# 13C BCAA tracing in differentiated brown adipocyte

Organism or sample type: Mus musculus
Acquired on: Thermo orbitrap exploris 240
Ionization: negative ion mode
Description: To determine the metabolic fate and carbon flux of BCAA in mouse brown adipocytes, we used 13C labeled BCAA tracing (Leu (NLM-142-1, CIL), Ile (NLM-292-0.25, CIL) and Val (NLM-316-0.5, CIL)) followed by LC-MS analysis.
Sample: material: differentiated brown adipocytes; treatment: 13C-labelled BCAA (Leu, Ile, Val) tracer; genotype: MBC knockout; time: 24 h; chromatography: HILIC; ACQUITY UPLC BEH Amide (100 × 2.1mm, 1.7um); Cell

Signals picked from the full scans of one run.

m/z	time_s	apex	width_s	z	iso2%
213.0536	119	1.4e5	4	-	-
237.0982	119	1.4e5	7	-	-
184.0382	119	1.2e5	9	-	-
251.1138	119	1.2e5	7	-	-
195.0140	119	1.1e5	5	-	-
285.0750	119	9.5e4	4	-	-
353.1101	119	9.0e4	3	-	-
171.0244	119	7.3e4	4	-	-
183.1027	119	7.4e5	4	-	-
292.9461	119	7.2e5	21	-	-
177.0769	119	5.6e5	8	-	-
161.0027	119	5.5e5	16	-	-
270.9949	119	5.4e5	4	-	-
171.1027	119	4.9e5	20	-	-
228.9842	119	4.4e5	17	-	-
323.0863	119	4.3e5	5	-	-
309.1194	119	3.6e5	9	-	-
310.9023	119	3.3e5	26	-	-
379.0269	119	2.7e5	5	-	-
405.0890	119	2.5e5	4	-	-
421.1252	119	2.4e5	6	-	-
211.9732	119	2.1e5	8	-	-
234.9216	119	2.1e5	19	-	-
187.1341	119	2.0e5	10	-	-
374.9487	119	1.6e5	16	-	-
292.8917	119	1.6e5	9	-	-
431.3166	119	1.6e5	8	-	-
434.8614	119	1.5e5	16	-	-
212.9706	119	1.4e5	12	-	-
293.9456	119	1.2e5	16	-	-
249.0981	119	1.2e5	8	-	-
338.9638	119	1.2e5	20	-	-
196.0252	119	1.2e5	26	-	-
379.0812	119	1.0e5	4	-	-
389.0909	119	9.8e4	5	-	-
213.1498	119	9.4e4	15	-	-
151.0514	119	9.3e4	4	-	-
199.1340	119	9.0e4	16	-	-
295.1036	119	8.4e4	7	-	-
339.0596	119	8.2e4	6	-	-
181.0871	119	7.0e4	5	-	-
196.9944	120	8.2e5	16	-	-
173.9575	120	8.2e5	16	-	-
221.0667	120	7.5e5	11	1	-
149.0456	120	6.8e5	8	-	-
154.9906	120	6.7e5	17	1	61
174.9548	120	5.5e5	16	-	-
193.0175	120	5.1e5	13	-	-
296.0825	120	4.2e5	8	-	-
374.8943	120	3.4e5	16	-	-
319.0606	120	2.3e5	5	-	-
159.0662	120	2.2e5	12	-	-
330.9021	120	2.1e5	16	-	-
284.0890	120	1.8e5	7	-	-
265.1083	120	1.7e5	10	-	-
190.9655	120	1.7e5	9	-	-
419.1306	120	1.5e5	4	-	-
117.9288	120	1.4e5	14	-	-
201.1133	120	1.4e5	11	-	-
316.9251	120	1.2e5	15	-	-
383.1070	120	1.2e5	6	-	-
125.0356	120	1.1e5	12	-	-
207.0817	120	1.1e5	6	-	-
161.0357	120	9.5e4	19	-	-
203.0564	120	9.5e4	8	-	-
165.0194	120	9.2e4	16	-	-
327.0213	120	9.1e4	5	-	-
353.2330	120	8.7e4	12	-	-
136.0074	120	7.6e4	6	-	-
189.0406	120	7.4e4	7	-	-
315.2542	120	7.0e4	7	-	-
302.1018	120	6.8e4	6	-	-
152.0354	120	6.7e4	11	-	-
311.1689	121	8.0e5	7	-	-
325.1846	121	7.4e5	7	1	9
293.1761	121	7.3e5	16	1	-
165.0669	121	5.4e5	15	-	-
249.1133	121	5.2e5	6	-	-
134.0473	121	4.8e5	9	-	-
175.0183	121	4.7e5	28	-	-
297.1533	121	4.2e5	7	-	-
148.0405	121	4.0e5	15	-	-
339.1995	121	2.8e5	6	-	-
281.2488	121	2.8e5	17	-	-
223.0825	121	2.5e5	3	-	-
170.9969	121	2.2e5	3	-	-
265.0751	121	2.1e5	15	-	-
153.9816	121	1.9e5	6	-	-
255.9607	121	1.8e5	15	-	-
213.0883	121	1.7e5	8	-	-
230.0242	121	1.6e5	18	-	-
429.2646	121	1.6e5	7	-	-
392.9049	121	1.5e5	15	-	-
334.9024	121	1.4e5	4	-	-
474.8541	121	1.4e5	15	-	-
245.1396	121	1.3e5	7	-	-
287.0446	121	1.3e5	4	-	-
150.0562	121	1.3e5	14	-	-
162.0772	121	1.3e5	14	-	-
187.0977	121	1.2e5	19	-	-
182.0460	121	1.1e5	5	-	-
197.9939	121	9.2e4	15	-	-
129.0194	121	8.7e4	28	-	-
286.0057	121	8.6e4	8	-	-
474.9083	121	8.6e4	10	-	-
205.0719	121	8.2e4	14	-	-
225.0154	121	7.7e4	35	-	-
114.9342	121	7.6e4	8	-	-
201.0708	121	7.5e4	26	-	-
97.0295	121	6.9e4	7	-	-
164.0354	122	6.3e5	12	-	-
340.1068	122	4.1e5	3	-	-
80.9168	122	3.4e5	4	-	-
215.0231	122	3.4e5	9	-	-
275.0862	122	2.6e5	20	-	-
78.9189	122	2.5e5	8	-	-
117.0365	122	2.4e5	12	-	-
203.0853	122	2.3e5	7	-	-
434.2660	122	1.8e5	8	-	-
144.0303	122	1.7e5	19	-	-
267.0544	122	1.5e5	11	-	-
374.2446	122	1.4e5	5	-	-
216.1066	122	1.3e5	15	-	-
227.1654	122	1.1e5	17	-	-
223.0282	122	1.1e5	10	-	-
160.9745	122	9.9e4	13	-	-
227.1078	122	9.5e4	8	-	-
72.0091	122	8.5e4	17	-	-
332.9054	122	8.5e4	5	-	-
86.0247	122	7.5e4	15	-	-
288.9511	123	3.1e5	14	-	-
152.0064	123	2.1e5	11	-	-
199.9782	123	1.9e5	12	-	-
167.0351	123	1.4e5	22	-	-
156.9986	123	1.1e5	23	-	-
277.0332	123	1.1e5	26	-	-
282.0654	123	1.0e5	6	-	-
207.0049	123	9.5e4	42	-	-
195.0507	123	7.7e4	9	-	-
265.1481	123	7.6e4	12	-	-
237.0073	123	7.1e4	13	-	-
71.0139	124	7.9e5	16	-	-
247.9995	124	3.3e5	9	-	-
163.0400	124	3.1e5	10	-	-
208.0827	124	3.0e5	13	-	-
194.0571	124	3.0e5	13	-	-
315.9273	124	1.9e5	15	-	-
159.1027	124	1.8e5	20	-	-
375.3114	124	1.8e5	15	-	-
156.0013	124	1.4e5	45	-	-
158.9774	124	1.4e5	11	-	-
126.0197	124	1.2e5	24	-	-
147.0123	124	1.1e5	17	-	-
222.0983	124	1.0e5	12	-	-
269.2487	124	8.7e4	24	-	-
229.0355	124	8.6e4	24	-	-
375.8939	124	7.6e4	17	-	-
415.8866	124	7.2e4	9	-	-
127.0168	125	9.9e5	19	-	-
281.1244	125	5.6e5	11	1	-
168.0666	125	5.0e5	15	-	-
149.0456	125	4.9e5	7	-	-
135.9452	125	4.2e5	119	-	-
129.0139	125	3.8e5	20	1	-
88.0404	125	3.0e5	13	-	-
184.0286	125	2.6e5	15	-	-
270.9351	125	2.0e5	15	-	-
166.0622	125	1.8e5	31	-	-
98.0248	125	1.7e5	20	-	-
136.1075	125	1.7e5	14	-	-
193.0774	125	1.6e5	13	-	-
336.9099	125	1.6e5	14	-	-
206.0207	125	1.3e5	33	-	-
292.1921	125	1.3e5	14	-	-
209.0837	125	1.1e5	12	-	-
398.2659	125	1.1e5	16	-	-
202.0520	125	1.0e5	15	-	-
179.0291	125	9.5e4	6	-	-
197.0223	125	8.7e4	10	-	-
193.0511	125	7.3e4	16	-	-
208.0284	125	7.3e4	10	-	-
556.8575	125	7.1e4	9	-	-
105.0194	125	6.7e4	9	-	-
121.0885	125	3.0e5	15	-	-
314.9826	125	1.6e5	15	-	-
146.0248	125	1.5e5	25	-	-
239.0230	125	1.5e5	11	-	-
185.1183	125	1.4e5	17	-	-
74.0248	125	1.2e5	13	-	-
155.9470	125	1.1e5	19	-	-
147.0300	125	1.1e5	13	-	-
157.0142	125	9.3e4	13	-	-
207.0512	125	9.3e4	17	-	-
114.9362	125	9.3e4	8	-	-
352.9376	125	9.3e4	17	-	-
179.0714	125	8.3e4	15	-	-
408.8788	125	8.1e4	17	-	-
152.9863	125	8.0e4	9	-	-
297.2437	125	7.2e4	15	-	-
126.0310	125	7.1e4	22	-	-
